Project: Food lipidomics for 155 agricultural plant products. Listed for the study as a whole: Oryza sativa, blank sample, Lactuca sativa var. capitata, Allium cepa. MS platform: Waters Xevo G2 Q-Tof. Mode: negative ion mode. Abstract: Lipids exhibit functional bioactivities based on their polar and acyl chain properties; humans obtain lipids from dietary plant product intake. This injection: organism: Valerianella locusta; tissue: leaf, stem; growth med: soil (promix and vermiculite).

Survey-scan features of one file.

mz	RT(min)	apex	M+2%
870.527	2.48	2.0e2	-
851.527	2.48	1.8e2	-
672.466	2.49	3.3e2	-
664.429	2.49	2.0e2	-
322.719	2.49	4.0e2	-
696.471	2.49	3.8e2	-
863.491	2.49	2.8e2	-
320.725	2.49	2.8e2	-
136.049	2.49	2.4e2	-
638.411	2.49	2.4e2	-
768.443	2.50	4.4e2	-
1011.561	2.50	3.0e2	-
762.244	2.50	2.6e2	-
255.827	2.50	3.7e2	-
669.457	2.50	3.4e2	-
137.012	2.50	2.2e2	-
144.881	2.51	2.8e2	-
637.392	2.51	5.6e2	-
109.041	2.51	8.9e2	-
775.473	2.51	2.4e2	-
851.513	2.52	5.5e2	-
693.455	2.52	2.2e2	-
853.512	2.52	2.0e2	-
257.818	2.52	4.3e2	-
647.428	2.53	5.2e2	-
842.476	2.53	2.7e2	-
144.928	2.53	2.0e2	-
695.466	2.53	5.7e2	-
762.257	2.53	5.1e2	-
691.414	2.53	4.5e2	-
123.055	2.53	2.3e2	-
197.811	2.54	5.4e2	-
669.486	2.54	4.2e2	-
106.041	2.54	3.3e2	-
253.220	2.54	2.1e2	-
647.411	2.54	3.6e2	-
513.117	2.54	2.6e2	-
101.935	2.55	8.1e2	-
142.883	2.55	3.3e2	-
771.423	2.55	3.2e2	-
